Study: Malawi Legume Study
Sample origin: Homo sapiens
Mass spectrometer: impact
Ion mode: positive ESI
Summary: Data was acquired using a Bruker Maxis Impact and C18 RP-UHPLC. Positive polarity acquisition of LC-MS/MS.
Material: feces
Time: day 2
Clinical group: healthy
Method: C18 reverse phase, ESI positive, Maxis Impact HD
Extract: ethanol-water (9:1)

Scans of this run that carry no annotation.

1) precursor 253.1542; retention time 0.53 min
# m/z|RA
89.1092|34
95.0595|22
114.0958|19
120.0111|26
121.0667|37
122.0561|17
123.0424|286
124.0481|42
137.0448|27
137.0604|33
165.0531|27
166.0370|19
166.0599|29
175.9934|31
188.0672|23
194.0788|27
223.9315|27
234.1006|25
236.1286|398
237.1342|102
238.1395|44
253.1527|999

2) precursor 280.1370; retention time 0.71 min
# m/z|RA
84.0454|119
102.0562|63
116.0693|606
117.0750|54
119.0459|60
119.0868|65
121.0592|82
134.0272|63
135.0303|52
136.0753|999
146.0793|54
147.0431|56
150.0588|231
151.0661|71
152.0549|65
154.0903|61
182.0751|61
200.0291|67
203.0800|56
216.0694|93
238.0319|61
262.1088|56

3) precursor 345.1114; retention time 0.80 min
# m/z|RA
100.0772|86
106.0476|83
118.0882|96
140.0375|96
147.0804|139
148.9886|93
155.0686|162
177.0541|357
183.0666|212
188.1123|112
225.0755|999
229.1373|86
236.0159|89
249.1373|93
259.0519|96
265.1547|496
266.1494|146
267.0935|109
268.9964|109
285.1573|93
325.1645|126
326.2160|116

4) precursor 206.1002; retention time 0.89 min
# m/z|RA
115.0519|12
117.0657|20
118.0652|94
130.0632|36
132.0818|68
133.0840|11
142.0617|23
143.0725|45
144.0442|11
144.0792|102
146.0603|338
147.0615|26
159.0909|111
170.0601|42
187.9917|13
188.0707|999
189.0731|118
206.0988|23

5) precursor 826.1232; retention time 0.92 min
# m/z|RA
188.0687|257
205.0959|358
290.9408|60
332.9603|60
353.9528|71
390.9983|47
413.9815|86
416.1849|88
455.9915|86
478.0027|88
503.4564|41
532.4072|43
540.0071|101
545.9131|41
591.4627|61
611.4578|45
621.9583|88
622.0312|999
623.0347|194
624.0703|43
642.1758|47
659.5740|52

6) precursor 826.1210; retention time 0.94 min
# m/z|RA
146.0614|124
188.0695|166
203.0515|76
205.0959|241
227.0596|63
317.1254|83
331.9470|80
369.9516|83
440.8915|63
543.0168|63
543.4494|80
558.6523|127
595.4281|95
601.8593|80
602.0490|76
613.1266|61
622.0290|999
622.8370|68
623.0319|188
624.0406|119
654.9417|71
703.1162|66

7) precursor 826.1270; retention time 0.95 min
# m/z|RA
121.0759|74
188.0699|502
189.0742|58
205.0961|443
227.9199|65
252.9298|69
310.9163|58
331.9487|76
349.9551|63
352.9373|60
393.9708|60
436.0484|72
455.9738|90
540.0032|110
558.0190|81
605.9988|74
618.2784|65
622.0292|999
623.0244|141
641.0773|63
682.9743|69
691.0514|60

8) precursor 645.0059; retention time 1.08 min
# m/z|RA
298.1120|314
323.9055|300
324.3818|428
340.9675|257
343.9140|257
348.0282|457
372.7802|471
377.4640|257
384.0479|300
398.1104|428
412.7314|328
431.8246|285
443.5431|514
463.6789|371
474.9228|600
538.0651|371
557.3766|285
567.0873|300
582.4124|442
631.0273|300
632.2134|285
645.0099|999

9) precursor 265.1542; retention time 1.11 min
# m/z|RA
76.9678|85
89.1057|230
112.9937|138
122.0383|69
123.9819|69
137.0591|739
145.0306|85
146.0271|76
156.0101|102
157.0775|76
158.0774|92
171.1208|82
177.0546|999
186.0066|72
204.0298|76
210.1260|108
218.0448|76
223.1285|79
243.9732|99
250.1411|266
263.2347|99
265.1526|660

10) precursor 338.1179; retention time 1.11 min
# m/z|RA
110.0677|142
130.0651|999
139.0486|162
146.0553|128
146.1000|331
155.0005|135
162.9833|182
171.0365|196
177.0737|317
177.9999|128
181.0796|223
183.0524|135
185.1033|162
195.0213|122
204.0712|135
209.0300|135
220.0373|128
264.9065|149
309.0576|135
318.1521|149
331.2168|270
336.0977|162

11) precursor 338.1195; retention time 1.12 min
# m/z|RA
116.0759|74
130.0649|999
130.9306|104
131.0716|97
146.0501|93
157.0620|85
167.9237|78
174.0404|104
180.9951|74
254.2755|85
260.9045|104
285.0383|85
292.1255|78
303.1408|119
305.2160|78
311.1933|137
313.2066|141
314.1338|97
331.1702|82
332.2173|78
336.1086|97
336.1603|93

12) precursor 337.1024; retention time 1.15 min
# m/z|RA
121.8706|47
130.0652|371
131.0648|37
137.0642|42
148.9888|39
149.0196|42
176.0749|46
205.0112|42
209.1031|54
214.0499|37
227.9997|51
230.9542|44
245.0504|41
246.1129|44
252.0816|44
255.0474|42
265.0641|80
290.9933|39
295.1976|39
297.9405|61
325.7426|53
337.1048|999

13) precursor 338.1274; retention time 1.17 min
# m/z|RA
130.0621|999
136.0865|139
164.8736|128
176.0718|123
177.0201|123
177.0515|167
177.9491|173
178.0702|139
195.9964|173
199.0781|190
208.0591|134
210.1068|151
212.9671|123
225.9561|179
244.0311|190
250.9519|218
255.0376|167
273.0608|162
283.0132|117
294.8788|123
320.8991|184
334.9932|156

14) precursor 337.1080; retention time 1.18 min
# m/z|RA
118.0065|58
130.0194|58
130.0648|446
165.9719|33
221.0901|36
222.0924|31
226.0871|43
229.0926|33
249.9702|38
258.0607|35
261.0121|51
271.0493|36
274.0307|53
284.9266|35
286.1329|68
293.0468|40
315.9261|38
318.1625|33
318.8858|51
331.2170|35
331.8603|31
337.1044|999

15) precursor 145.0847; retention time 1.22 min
# m/z|RA
99.0424|999
102.9610|500
104.0091|958
108.0503|479
113.0531|416
116.9950|500
117.0750|770
118.9990|333
120.9679|583
121.9673|500
122.0210|729
122.0668|437
130.0475|770
135.0079|458
142.0313|395
143.0738|874

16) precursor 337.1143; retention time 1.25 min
# m/z|RA
98.9900|596
130.0651|999
131.0022|557
169.9835|403
174.0241|500
192.2102|634
195.0218|538
213.0096|423
223.0192|577
236.8770|557
269.9740|596
273.9564|634
278.0573|384
282.8364|500
287.9153|500
290.1568|365
298.1732|788
302.1772|480
318.0193|653
318.1456|519
322.8576|634
331.2179|615

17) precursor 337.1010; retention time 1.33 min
# m/z|RA
98.0642|55
100.0740|46
118.9208|38
118.9717|36
147.0407|46
162.0583|61
190.9856|34
191.0227|61
201.8549|38
203.0759|42
210.0965|42
221.0296|34
248.9374|77
253.8090|36
273.8730|36
292.0719|54
313.2157|52
319.2089|36
331.2242|34
335.1578|73
337.1044|999

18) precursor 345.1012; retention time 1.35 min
# m/z|RA
117.0370|71
145.0283|214
150.0671|85
153.0297|71
163.0758|88
174.0354|75
177.0534|999
178.0544|95
187.0139|105
225.0482|82
245.0901|88
248.0939|95
248.1274|204
257.0149|173
265.1072|112
265.1611|323
267.9135|99
272.0420|78
296.9645|109
317.0024|71
322.9227|78
343.1204|82

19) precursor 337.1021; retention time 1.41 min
# m/z|RA
119.0584|66
125.0230|47
173.0090|45
175.9422|43
178.0638|53
178.9567|51
187.0297|57
195.0938|43
201.0068|41
206.1201|111
210.1232|43
211.9909|66
262.1328|55
264.8407|51
265.1507|39
286.0515|43
287.0593|41
289.0998|43
299.9620|57
321.2006|49
335.1592|59
337.1023|999

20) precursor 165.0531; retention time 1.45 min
# m/z|RA
102.9717|106
121.0409|90
121.0773|71
123.0177|104
123.0448|999
125.0840|60
136.0916|57
138.0605|60
138.9984|74
142.0273|57
143.9953|63
162.0136|60
165.0511|166

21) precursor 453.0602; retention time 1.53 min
# m/z|RA
190.0202|149
191.0438|149
199.9986|180
202.0132|108
210.0420|135
220.0287|149
228.0495|253
230.0463|166
236.0237|281
238.0391|326
246.0154|250
250.0231|114
254.0325|260
255.0645|114
264.0154|180
273.0244|135
282.0280|999
283.0286|111
300.0393|371
410.0832|97
415.8128|101
453.0612|774

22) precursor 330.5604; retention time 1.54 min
# m/z|RA
87.9166|54
144.0447|85
149.0618|91
162.0540|999
163.0591|59
172.0083|99
174.0217|95
190.0497|455
191.0509|103
192.0352|62
203.0290|57
208.0591|551
209.0683|54
210.0429|138
236.0322|72
238.0370|131
254.0307|70
256.0471|174
264.0201|226
281.9951|63
282.0286|960
300.0385|146

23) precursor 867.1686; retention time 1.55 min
# m/z|RA
151.1098|28
174.0181|36
202.0133|30
220.0282|58
264.0181|192
265.0242|65
282.0291|498
283.0397|34
300.0344|37
452.9756|33
453.0599|999
454.0652|251
455.0675|40
471.0187|28
471.0689|421
472.0752|151
473.0763|29
556.5883|39
660.1126|303
661.1165|121
662.1254|27
698.0593|37

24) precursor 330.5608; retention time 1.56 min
# m/z|RA
116.0471|59
134.0612|47
149.0588|53
162.0289|60
162.0539|999
163.0568|73
174.0216|63
190.0479|199
191.0555|55
199.1084|56
200.0035|52
202.0178|65
208.0601|358
210.0415|94
220.0272|126
238.0408|112
254.0348|55
256.0504|146
264.0160|234
282.0261|626
283.0304|97
300.0387|211

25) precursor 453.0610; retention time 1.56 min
# m/z|RA
162.0525|95
192.0354|148
193.0177|54
202.0202|67
220.0299|183
232.0569|62
236.0289|153
238.0364|157
246.0054|86
254.0280|69
256.0597|50
257.0216|63
257.0594|60
264.0189|280
282.0271|999
283.0255|243
287.0564|50
300.0448|175
360.0404|71
388.8027|75
406.9881|52
453.0578|274

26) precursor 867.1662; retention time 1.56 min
# m/z|RA
174.0181|35
192.0343|33
202.0161|66
208.0582|44
238.0380|40
246.0085|125
256.0475|35
264.0166|276
282.0290|629
283.0266|97
300.0375|166
453.0042|77
453.0597|999
454.0618|299
455.0623|59
457.0720|49
471.0700|491
472.0702|152
660.0496|35
660.1157|490
661.1087|194
662.1297|31

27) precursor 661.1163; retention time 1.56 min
# m/z|RA
162.0561|79
202.0195|96
208.0594|319
220.0293|136
228.0547|51
236.0233|76
256.0498|83
264.0180|269
265.0193|62
273.0259|65
282.0287|651
283.0299|117
300.0355|81
359.0406|69
363.0555|43
368.0470|117
453.0607|999
454.0626|217
457.0429|44
471.0723|159
472.0778|69
494.0760|43

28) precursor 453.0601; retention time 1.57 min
# m/z|RA
112.0487|56
190.0496|101
208.0619|78
210.0446|54
220.0273|102
230.0436|214
238.0380|132
246.0022|73
247.0122|102
256.0423|80
264.0207|114
273.0203|287
282.0286|999
300.0367|224
338.0629|63
359.0284|65
359.0546|134
359.2814|63
370.0133|61
383.0287|58
429.5215|82
453.0609|716

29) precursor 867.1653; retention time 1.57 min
# m/z|RA
208.0589|28
220.0277|70
238.0359|27
246.0075|84
247.0079|27
256.0471|32
264.0158|153
265.0235|42
282.0277|395
283.0263|52
287.0406|22
300.0385|50
453.0608|999
454.0627|147
455.0639|31
471.0703|391
472.0761|103
473.0717|26
660.1177|246
661.1204|109
662.1256|29
698.0637|24

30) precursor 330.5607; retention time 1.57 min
# m/z|RA
162.0545|999
162.1591|39
163.0577|57
190.0142|40
190.0501|115
192.0319|91
202.0154|94
208.0287|55
208.0601|258
210.0458|55
220.0291|67
228.0576|57
229.1498|60
236.0300|34
238.0363|121
246.0049|37
254.0324|116
256.0483|192
264.0194|257
282.0265|459
283.0358|57
300.0415|121

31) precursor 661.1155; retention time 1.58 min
# m/z|RA
162.0547|78
190.0452|38
202.0156|37
208.0598|231
220.0278|48
236.0215|58
238.0451|54
246.0071|126
254.0324|42
256.0489|79
264.0167|199
265.0186|37
273.0261|76
282.0286|591
283.0305|61
300.0381|119
359.0396|80
453.0596|999
454.0647|177
459.0750|40
471.0719|319
472.0728|39

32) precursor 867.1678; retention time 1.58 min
# m/z|RA
162.0548|36
174.0227|25
202.0190|37
208.0599|34
220.0280|37
236.0214|25
238.0399|32
246.0055|93
256.0516|45
264.0176|202
282.0261|387
283.0294|47
300.0449|50
453.0603|999
454.0610|229
455.0616|70
471.0696|416
472.0726|105
473.0714|31
556.5858|38
660.1147|372
661.1187|208

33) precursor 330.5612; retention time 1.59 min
# m/z|RA
134.0607|29
144.0426|64
162.0278|29
162.0544|999
163.0534|32
174.0202|44
190.0483|196
192.0372|40
208.0262|53
208.0584|265
209.0655|40
210.0478|42
220.0262|158
221.0301|71
229.1566|36
236.0209|100
238.0406|133
254.0315|78
256.0499|88
264.0175|183
282.0288|779
300.0375|118

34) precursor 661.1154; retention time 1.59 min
# m/z|RA
162.0560|161
184.0078|46
202.0202|95
208.0628|182
220.0281|61
239.0541|42
246.0091|110
254.0334|53
256.0549|82
264.0153|189
273.0219|55
281.9888|38
282.0279|534
283.0321|106
300.0381|112
359.0449|50
453.0599|999
454.0594|213
455.0580|55
471.0708|208
472.0772|61
509.0152|53

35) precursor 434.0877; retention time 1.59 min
# m/z|RA
162.0537|143
174.0232|15
190.0517|24
192.0265|14
200.0002|15
208.0599|127
209.0592|20
228.0598|20
230.0423|999
230.0886|14
231.0462|36
238.0409|15
246.0070|22
248.0537|33
254.0317|15
256.0507|16
264.0166|42
265.0198|14
282.0272|93
283.0322|14
300.0382|17
331.0578|24

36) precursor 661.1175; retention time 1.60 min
# m/z|RA
162.0552|174
190.0494|114
192.0344|75
202.0157|79
208.0624|253
220.0293|108
238.0359|95
246.0039|98
254.0318|75
256.0476|151
264.0175|377
273.0254|158
282.0276|721
283.0319|125
300.0426|94
359.0399|95
439.0731|78
453.0609|999
454.0653|260
471.0701|442
472.0756|226
509.0211|113

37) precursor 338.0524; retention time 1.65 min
# m/z|RA
100.0751|241
107.0423|168
130.0643|999
131.0666|204
137.0620|175
149.0584|182
170.9515|168
174.0210|263
178.0703|175
190.0249|182
224.0557|153
237.1954|168
247.0043|219
258.0352|204
264.2218|204
282.0280|649
295.2051|204
297.9067|168
300.0299|226
310.0229|182
321.8951|190
338.0540|467

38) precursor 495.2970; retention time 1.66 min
# m/z|RA
163.0573|82
205.0001|82
213.1250|70
214.8962|67
224.0835|76
227.0015|87
229.2170|70
239.1075|218
247.0765|76
317.9668|82
320.9989|99
346.8911|157
411.9280|111
414.9976|76
416.7401|67
441.5093|67
473.2702|79
477.2715|90
492.1432|79
493.2043|84
493.2803|545
495.2962|999

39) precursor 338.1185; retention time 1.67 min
# m/z|RA
103.1268|300
130.0665|999
144.0773|290
145.0508|470
187.0275|240
189.1114|220
204.1116|280
226.0375|220
228.0517|230
233.0947|310
254.0393|220
256.0528|320
263.9958|220
278.1907|260
282.0288|569
313.1848|260
314.8792|290
316.9230|300
319.1972|290
323.0332|250
331.2179|240
336.2185|280

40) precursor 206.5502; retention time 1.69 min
# m/z|RA
84.9597|125
116.0446|45
132.0428|43
144.0451|197
145.0494|45
146.0562|88
148.0382|51
158.9846|93
162.0551|999
163.0605|155
165.0556|45
166.9762|64
178.0475|77
179.0744|69
180.9743|128
188.0670|88
190.0479|517

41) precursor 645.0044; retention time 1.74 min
# m/z|RA
203.1013|250
281.0919|404
282.0765|262
308.0192|285
322.0316|226
354.4275|250
391.3948|309
399.8617|274
454.3438|381
458.9523|309
475.1234|274
481.0252|274
486.4743|416
487.4817|238
491.0946|285
497.9672|285
506.9102|238
544.9631|262
586.9714|250
606.4713|333
642.2093|333
645.0128|999

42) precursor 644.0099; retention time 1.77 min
# m/z|RA
229.0213|106
264.1414|77
269.9926|74
310.9340|77
321.0655|95
339.1783|83
369.3918|86
370.0073|65
372.9800|77
386.9438|71
404.7568|80
414.9039|92
414.9941|98
426.0371|80
452.4638|74
484.9626|68
510.9475|68
530.3467|92
534.5528|92
552.3934|95
611.0418|89
644.0114|999

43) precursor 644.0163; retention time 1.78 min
# m/z|RA
116.0367|75
279.9138|77
284.9518|61
286.8435|72
330.0005|77
375.0100|72
380.9735|85
382.0503|77
385.2415|80
393.1524|85
453.0418|80
455.2503|69
473.5146|67
500.9864|85
505.4274|75
544.1872|83
557.0244|109
558.6270|75
561.9368|93
565.8217|99
592.4521|72
644.0104|999

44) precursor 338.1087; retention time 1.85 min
# m/z|RA
83.0505|233
121.0866|311
130.0676|300
131.0678|244
176.0697|555
189.0422|266
198.1219|300
201.0016|211
214.8723|211
240.8483|422
250.9757|333
255.0253|211
279.0699|466
282.0257|333
287.0411|300
294.1785|255
298.0008|244
309.1756|233
313.2173|255
331.2094|355
336.1365|855
338.1086|999

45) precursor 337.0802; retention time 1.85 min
# m/z|RA
120.0761|144
120.0940|187
130.0644|999
174.0551|128
176.0699|412
209.1012|187
211.9830|128
216.0167|144
219.1495|160
225.0292|134
226.9854|118
229.0540|134
251.0146|139
252.1493|256
267.0555|144
275.1509|118
287.0389|246
296.9633|150
298.1160|203
315.0722|214
317.9199|123
329.6687|192

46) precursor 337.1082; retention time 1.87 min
# m/z|RA
120.0772|45
122.0362|34
130.0636|201
131.0675|48
144.0732|38
176.0707|89
192.0744|39
195.0011|33
219.1455|35
267.0490|44
267.0871|38
272.0673|34
274.0111|64
276.9352|34
287.0526|55
293.0998|40
294.9168|58
311.0633|34
316.9992|34
331.1445|47
335.1584|53
337.1058|999

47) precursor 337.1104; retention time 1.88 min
# m/z|RA
81.0380|81
107.0428|130
130.0655|999
134.0439|104
146.0638|166
165.1695|107
168.0613|81
174.9964|75
176.0683|188
177.0736|91
189.0384|84
203.0310|97
205.0695|88
212.9472|94
218.9290|84
219.1108|81
219.1465|117
220.1426|84
254.0577|91
293.1334|94
321.1292|84
330.9254|101

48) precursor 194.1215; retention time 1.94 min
# m/z|RA
135.0430|984
135.0819|177
139.9636|131
150.1268|692
151.1365|200
153.0213|207
160.0681|161
167.0230|238
167.1521|999
171.9521|131
176.0314|238
176.9771|146
178.9993|138
180.0438|207

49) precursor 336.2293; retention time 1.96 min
# m/z|RA
95.8710|65
102.0595|47
108.0488|49
130.0629|80
162.0586|44
186.0903|61
187.0403|51
203.1999|61
206.1172|252
206.9723|52
207.1226|107
222.0127|47
230.9341|49
239.0240|61
262.8490|49
265.1252|44
269.9135|75
319.1986|231
320.2004|58
329.2020|51
334.1133|52
336.2306|999

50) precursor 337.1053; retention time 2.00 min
# m/z|RA
84.9585|82
86.0998|95
107.0504|73
115.1001|95
117.0438|109
130.0319|109
130.0618|73
163.1118|79
168.0469|90
188.1757|93
194.0156|73
200.0800|84
206.1154|283
232.9946|87
266.0449|93
289.9224|82
304.9540|87
306.7108|82
314.6718|76
319.1967|131
320.2057|114
337.1008|999

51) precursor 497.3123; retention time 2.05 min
# m/z|RA
129.1392|120
147.0417|81
155.1112|70
169.1335|65
247.1381|61
255.8179|83
275.1854|59
286.1335|70
310.0152|72
323.1013|68
333.9877|70
360.2332|81
361.2369|65
362.2448|148
377.2568|183
447.0882|65
447.7329|65
470.0207|65
473.1851|65
495.2159|107
495.2922|155
497.3138|999

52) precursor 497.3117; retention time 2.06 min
# m/z|RA
112.1113|71
147.0425|58
162.1072|55
168.0042|51
206.1111|53
209.0930|59
223.0680|47
240.8685|55
289.1991|48
303.1691|79
305.9879|48
310.0030|48
351.2770|55
376.2335|50
377.2587|84
411.4166|79
419.7013|50
420.1486|51
436.9085|55
495.3060|50
495.7395|71
497.3116|999

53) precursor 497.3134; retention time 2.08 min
# m/z|RA
129.1273|70
147.0462|73
155.1211|75
156.1252|82
181.0967|119
188.0768|85
204.1064|104
279.0989|73
303.1837|102
318.0712|70
337.2075|111
343.1127|80
343.1664|73
348.2372|111
351.2736|80
360.2270|73
377.2538|167
422.2146|77
474.0958|73
495.2581|94
495.2950|128
497.3149|999

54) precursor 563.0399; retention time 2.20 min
# m/z|RA
85.0491|62
149.0599|62
219.0884|72
233.1431|84
271.0321|137
292.9714|105
293.0154|999
294.0174|144
294.9908|91
296.0288|74
311.0247|120
323.9714|101
330.0280|72
345.0058|72
391.0177|69
397.9729|72
439.1787|84
451.8016|79
480.8968|67
490.4393|81
502.9538|65
509.9543|72

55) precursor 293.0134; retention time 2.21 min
# m/z|RA
83.0477|72
92.0488|75
121.0841|66
132.1048|66
138.9862|93
156.0163|114
166.0885|69
179.0370|66
186.0734|69
187.0557|84
191.0032|102
201.9511|120
204.0352|87
211.0832|66
216.0910|84
219.0144|108
235.0812|69
267.9187|84
275.0835|108
279.9272|90
280.1221|84
293.0157|999

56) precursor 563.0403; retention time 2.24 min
# m/z|RA
156.0136|109
177.0632|53
206.9844|53
284.0004|53
292.9724|128
293.0134|999
294.0130|139
295.0111|113
311.0221|113
312.0261|122
315.9752|65
349.9087|55
363.0083|55
365.0004|57
367.0401|67
429.0595|55
436.6964|55
444.1154|65
464.3342|86
481.4255|57
554.7812|75
555.4323|67

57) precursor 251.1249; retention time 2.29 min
# m/z|RA
80.9528|52
84.0820|86
86.0950|70
107.0488|453
112.1156|134
122.0183|72
129.1410|47
133.1048|56
146.0627|52
148.0861|56
177.1438|58
183.9839|47
195.0388|68
203.2240|56
206.1233|99
208.1209|49
224.0871|62
226.0966|52
234.9520|70
246.9620|51
249.1529|54
251.1255|999

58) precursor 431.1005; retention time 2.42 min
# m/z|RA
130.9814|56
147.0460|49
157.0703|63
177.9970|64
196.0056|87
213.1588|63
219.1353|64
230.0764|52
253.0412|313
254.0365|75
257.0645|50
271.0500|999
273.9693|59
281.0812|56
289.0592|139
333.0632|50
348.9913|71
382.9578|57
386.1602|78
387.0581|52
397.0701|59
431.1035|233

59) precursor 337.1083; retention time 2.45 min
# m/z|RA
128.0745|634
161.0597|538
168.1051|653
173.1280|922
177.1408|480
186.0316|500
195.0530|538
195.1351|480
196.0975|500
203.0882|519
208.0989|480
217.1537|557
246.1414|538
285.9803|595
291.0361|519
314.1411|615
318.8696|577
319.0703|557
319.1262|634
331.2085|807
335.1657|999
335.1925|653

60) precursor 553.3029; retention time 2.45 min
# m/z|RA
100.0751|194
136.0756|82
220.0289|88
244.1689|82
262.0672|79
311.1733|85
322.0934|100
335.1525|76
409.8547|85
430.9996|94
448.7777|85
449.0611|94
450.2417|91
456.6567|85
494.9839|79
515.5638|91
519.7659|79
523.6959|97
525.5856|106
551.2234|88
551.2858|100
553.2985|999

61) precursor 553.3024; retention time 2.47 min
# m/z|RA
100.0770|126
115.0875|68
119.0455|60
171.1480|243
225.0350|60
237.1088|68
267.0717|66
272.9359|76
327.1165|89
336.0819|62
373.1566|134
397.0914|64
405.1646|66
430.9719|76
437.2043|84
471.5681|58
472.0273|80
482.0551|78
535.2795|70
535.9745|76
550.2816|62
553.3025|999

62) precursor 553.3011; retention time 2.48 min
# m/z|RA
100.0777|119
129.1406|62
143.1155|47
171.1458|46
198.1297|44
245.2224|46
267.0669|90
279.1413|62
325.1214|57
337.1467|49
376.2876|49
384.0007|63
387.0268|46
394.6596|52
400.7819|59
437.2175|53
455.0807|52
467.2734|69
526.1617|47
536.2797|72
551.3134|52
553.3026|999

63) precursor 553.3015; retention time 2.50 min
# m/z|RA
171.1510|118
192.1145|71
195.0879|78
267.0593|129
279.1368|131
283.0549|82
301.0650|118
319.0652|131
352.0282|104
366.1414|89
372.8171|91
404.1215|73
420.0923|75
437.1981|73
441.1061|71
442.1040|91
443.6594|87
467.7874|80
483.0760|75
507.4440|75
508.4746|69
553.3032|999
